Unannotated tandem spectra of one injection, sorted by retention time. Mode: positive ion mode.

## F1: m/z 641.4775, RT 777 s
216.1385 -- 3.69, 234.1485 -- 8.07, 235.1317 -- 3.43, 244.1325 -- 3.15, 253.1445 -- 2.49, 262.1436 -- 10.24, 278.1403 -- 5.48, 280.1540 -- 100.00, 281.1574 -- 20.52, 298.1646 -- 39.09, 299.1677 -- 8.25, 313.1763 -- 2.94, 340.1744 -- 31.79, 341.1773 -- 6.02, 392.2735 -- 3.45, 410.2853 -- 8.75, 411.2923 -- 2.53, 452.3014 -- 12.38

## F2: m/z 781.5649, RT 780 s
149.0231 -- 1.25, 391.2801 -- 87.89, 392.2821 -- 19.46, 393.2927 -- 1.12, 413.2651 -- 100.00, 414.2685 -- 25.37, 414.3216 -- 1.84, 415.2703 -- 2.91

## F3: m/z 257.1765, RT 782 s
71.0969 -- 4.43, 79.0557 -- 4.68, 87.8758 -- 6.73, 88.0753 -- 7.41, 97.0759 -- 6.48, 98.0597 -- 5.54, 99.0446 -- 33.13, 102.0906 -- 5.54, 127.0393 -- 100.00, 128.0392 -- 4.34, 128.0604 -- 7.32, 133.0839 -- 4.43, 143.1635 -- 7.67, 145.0523 -- 13.12, 196.1369 -- 5.88, 215.1080 -- 4.43, 216.9663 -- 5.28, 239.1570 -- 6.65

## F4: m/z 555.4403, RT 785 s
102.0887 -- 2.24, 163.1104 -- 2.54, 190.1205 -- 8.31, 208.1389 -- 3.11, 234.1169 -- 3.85, 236.1280 -- 100.00, 237.1287 -- 12.07, 252.1215 -- 4.36, 253.1304 -- 2.14, 254.1381 -- 70.26, 255.1414 -- 9.38, 296.1496 -- 2.61, 366.2613 -- 42.99, 366.3180 -- 2.25, 367.2670 -- 14.04, 408.2753 -- 2.28, 478.3818 -- 2.63, 538.4055 -- 4.03

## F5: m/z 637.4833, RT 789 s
269.1491 -- 12.41, 289.1885 -- 9.70, 311.1626 -- 15.89, 317.1835 -- 61.77, 318.1891 -- 14.69, 335.1949 -- 100.00, 336.2002 -- 23.68, 353.2033 -- 14.07, 363.2644 -- 32.28, 381.2761 -- 11.13, 423.2831 -- 55.37, 424.2867 -- 16.82, 447.3225 -- 13.62, 465.3301 -- 27.20, 525.3505 -- 12.70, 577.4532 -- 30.76, 578.4607 -- 11.47, 637.4771 -- 45.85

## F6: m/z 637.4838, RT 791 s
289.1895 -- 14.05, 311.1637 -- 8.96, 313.1811 -- 9.47, 317.1851 -- 59.18, 318.1892 -- 13.72, 335.1956 -- 100.00, 336.1994 -- 23.30, 353.2060 -- 11.87, 363.2614 -- 17.11, 381.2738 -- 11.19, 423.2835 -- 29.93, 424.2880 -- 11.19, 447.3175 -- 14.27, 448.3244 -- 7.03, 465.3296 -- 18.01, 577.4545 -- 35.57, 578.4586 -- 9.47, 637.4759 -- 38.26

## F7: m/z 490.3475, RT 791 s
121.0991 -- 1.52, 295.1631 -- 1.20, 313.1752 -- 2.96, 361.1891 -- 1.63, 399.3319 -- 1.96, 411.3787 -- 1.64, 417.2555 -- 12.07, 417.3410 -- 3.92, 418.2599 -- 1.63, 473.3145 -- 100.00, 473.4019 -- 1.99, 474.3205 -- 29.08, 475.3283 -- 4.64, 475.3993 -- 2.27

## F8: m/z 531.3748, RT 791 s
88.0770 -- 25.81, 161.0567 -- 13.81, 239.1166 -- 8.37, 267.1840 -- 15.78, 277.1570 -- 7.34, 285.2616 -- 5.60, 291.1775 -- 7.81, 293.1583 -- 7.42, 295.1706 -- 79.00, 296.1645 -- 10.97, 313.1826 -- 11.05, 337.1823 -- 6.55, 393.3511 -- 6.39, 409.3848 -- 6.79, 410.3933 -- 8.84, 465.3619 -- 6.16, 473.3194 -- 10.58, 531.3705 -- 100.00

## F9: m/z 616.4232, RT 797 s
163.1113 -- 2.65, 207.1171 -- 2.75, 211.1137 -- 2.58, 225.1263 -- 3.96, 237.1248 -- 2.38, 239.1069 -- 2.67, 249.1656 -- 3.00, 253.1220 -- 2.30, 267.1731 -- 10.79, 268.1782 -- 2.31, 277.1560 -- 4.29, 285.1841 -- 3.78, 295.1697 -- 23.61, 296.1700 -- 6.46, 313.1795 -- 100.00, 314.1822 -- 27.34, 315.1837 -- 3.61, 355.1902 -- 4.75

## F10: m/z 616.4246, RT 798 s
171.0801 -- 2.18, 207.1758 -- 2.40, 211.1112 -- 3.43, 225.1291 -- 4.24, 249.1637 -- 2.14, 253.1213 -- 2.55, 255.1358 -- 2.09, 267.1749 -- 9.01, 268.1765 -- 2.42, 277.1587 -- 4.32, 285.1825 -- 2.96, 295.1680 -- 23.10, 296.1727 -- 4.22, 313.1790 -- 100.00, 314.1829 -- 25.22, 315.1841 -- 2.43, 355.1900 -- 3.45, 395.1855 -- 2.57

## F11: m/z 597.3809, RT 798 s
207.1195 -- 6.35, 207.1737 -- 10.04, 209.0961 -- 6.49, 225.1284 -- 6.29, 239.1037 -- 3.99, 239.1796 -- 3.63, 249.1654 -- 4.63, 251.1421 -- 9.25, 253.1187 -- 3.33, 267.1757 -- 8.14, 277.1600 -- 8.59, 285.1803 -- 5.05, 295.1682 -- 31.18, 296.1714 -- 3.87, 313.1795 -- 100.00, 314.1834 -- 16.94, 355.1878 -- 4.75, 597.3772 -- 16.22

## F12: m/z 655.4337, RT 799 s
133.0970 -- 15.77, 225.1284 -- 20.58, 265.1563 -- 20.94, 267.1718 -- 17.68, 271.2590 -- 29.64, 293.1533 -- 30.05, 295.1692 -- 27.93, 296.1711 -- 17.90, 297.1305 -- 17.47, 311.1635 -- 49.07, 313.1771 -- 64.55, 314.1790 -- 28.56, 334.1632 -- 23.19, 336.1786 -- 17.82, 353.2007 -- 20.02, 465.3275 -- 33.45, 577.4544 -- 100.00, 578.4540 -- 35.79

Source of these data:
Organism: Euphorbia abdelkuri
Mass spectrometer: Maxis II q-TOF
Study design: Untargeted LC-MS/MS profiling of various Euphorbia species and plant parts (stems, trunks, pools) with QC and solvent blank runs. The design compares species, with no intervention.
Preparation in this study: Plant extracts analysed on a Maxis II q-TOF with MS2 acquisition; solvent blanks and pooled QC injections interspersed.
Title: Various plant parts
